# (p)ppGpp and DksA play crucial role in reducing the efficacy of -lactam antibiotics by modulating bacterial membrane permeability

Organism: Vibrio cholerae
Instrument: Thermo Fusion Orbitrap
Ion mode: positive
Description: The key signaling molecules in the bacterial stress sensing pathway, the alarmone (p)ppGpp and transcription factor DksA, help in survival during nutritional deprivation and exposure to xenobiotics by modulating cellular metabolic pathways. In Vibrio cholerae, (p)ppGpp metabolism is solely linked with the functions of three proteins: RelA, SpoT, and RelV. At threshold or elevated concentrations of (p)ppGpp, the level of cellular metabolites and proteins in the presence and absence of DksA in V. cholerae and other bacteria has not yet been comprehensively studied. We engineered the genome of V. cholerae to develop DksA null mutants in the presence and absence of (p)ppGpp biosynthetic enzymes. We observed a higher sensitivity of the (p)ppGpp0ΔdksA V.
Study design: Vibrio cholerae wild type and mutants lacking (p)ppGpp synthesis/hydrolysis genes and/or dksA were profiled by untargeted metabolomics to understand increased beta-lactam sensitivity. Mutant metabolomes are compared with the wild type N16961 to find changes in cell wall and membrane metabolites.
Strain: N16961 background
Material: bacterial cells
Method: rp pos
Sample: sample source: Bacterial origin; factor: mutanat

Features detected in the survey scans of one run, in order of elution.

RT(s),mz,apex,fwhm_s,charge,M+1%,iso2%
26,85.029,5.1e3,21,-,-,-
26,118.050,4.0e3,12,-,-,-
26,172.141,3.9e3,12,-,-,-
26,267.196,3.8e3,7,-,-,-
26,163.940,3.5e3,21,-,-,-
26,265.216,3.3e3,16,-,-,-
27,267.232,3.5e3,11,-,-,-
29,223.160,5.1e3,7,-,-,-
29,428.382,4.2e3,16,-,-,-
31,129.055,5.9e3,16,-,-,-
33,125.986,2.3e4,7,-,-,-
33,128.019,2.2e4,5,-,-,-
33,166.986,1.3e4,5,-,-,-
36,441.298,2.8e4,11,-,-,-
36,185.115,2.5e4,9,-,-,-
36,225.183,1.9e4,12,-,-,-
38,144.064,3.0e4,12,-,-,-
43,198.085,2.2e4,5,-,-,-
43,277.249,1.3e4,5,-,-,-
47,405.010,2.1e4,12,-,-,-
47,207.098,1.9e4,7,-,-,-
47,652.053,1.4e4,11,-,-,-
47,589.045,1.3e4,14,-,-,-
47,706.065,1.3e4,9,-,-,-
47,113.023,1.1e4,9,-,-,-
47,119.086,9.3e3,25,-,-,-
47,374.103,8.2e3,18,-,-,-
47,477.147,5.2e3,53,-,-,-
47,129.066,4.3e3,32,-,-,-
49,261.037,2.6e4,11,-,-,-
49,127.039,2.4e4,9,-,-,-
49,85.029,1.5e4,12,-,-,-
49,163.060,1.3e4,11,-,-,-
49,173.092,9.5e3,9,-,-,-
49,119.017,8.8e3,7,-,-,-
49,203.081,5.6e3,11,-,-,-
49,119.070,5.2e3,18,-,-,-
50,346.041,3.1e4,7,-,-,-
50,522.203,2.1e4,7,-,-,-
50,427.076,2.1e4,7,-,-,-
50,145.050,2.0e4,9,-,-,-
50,144.066,1.9e4,21,-,-,-
50,851.264,1.9e4,5,-,-,-
50,276.119,1.7e4,7,-,-,-
50,97.029,1.5e4,11,-,-,-
50,542.069,1.1e4,7,-,-,-
50,884.114,7.5e3,16,-,-,-
50,165.164,5.2e3,18,-,-,-
52,642.082,1.1e4,12,-,-,-
52,157.024,8.3e3,16,-,-,-
52,235.154,4.6e3,12,-,-,-
52,163.148,4.1e3,23,-,-,-
54,125.039,1.6e4,32,-,-,-
54,237.079,1.3e4,43,-,-,-
54,604.043,1.2e4,11,-,-,-
54,237.185,5.5e3,19,-,-,-
54,253.253,5.1e3,19,-,-,-
54,158.081,4.5e3,23,-,-,-
56,178.993,1.4e4,11,-,-,-
56,362.985,1.2e4,19,-,-,-
56,450.019,9.7e3,16,-,-,-
56,404.127,6.3e3,16,-,-,-
56,177.992,5.2e3,11,-,-,-
56,273.167,4.7e3,16,-,-,-
58,218.981,2.1e4,11,-,-,-
58,322.993,1.8e4,32,-,-,-
58,341.003,1.8e4,37,-,-,-
58,306.997,6.4e3,7,-,-,-
58,143.070,5.6e3,39,-,-,-
58,671.061,5.4e3,11,-,-,-
58,223.160,5.2e3,19,-,-,-
58,300.061,5.2e3,16,-,-,-
58,117.055,4.5e3,76,-,-,-
58,118.050,4.5e3,18,-,-,-
59,275.074,1.6e4,11,-,-,-
59,174.087,1.3e4,14,-,-,-
59,343.127,9.9e3,14,-,-,-
59,183.102,9.1e3,44,-,-,-
59,181.987,9.1e3,21,-,-,-
59,204.992,6.9e3,9,-,-,-
59,445.002,5.1e3,11,-,-,-
59,146.081,4.6e3,21,-,-,-
59,217.107,4.3e3,11,-,-,-
59,139.139,3.4e3,7,-,-,-
61,189.073,1.6e4,12,-,-,-
61,217.180,1.6e4,51,-,-,-
61,190.993,7.2e3,12,-,-,-
61,131.070,4.3e3,19,-,-,-
61,227.164,3.3e3,9,-,-,-
63,179.017,2.8e4,7,-,-,-
63,102.999,1.8e4,9,-,-,-
63,672.106,1.3e4,7,-,-,-
63,484.202,1.2e4,9,-,-,-
63,80.021,1.1e4,9,-,-,-
63,180.984,9.3e3,9,-,-,-
63,233.157,6.7e3,7,-,-,-
63,239.066,6.5e3,14,-,-,-
63,211.206,5.2e3,27,-,-,-
63,93.013,5.0e3,55,-,-,-
63,165.127,4.0e3,12,-,-,-
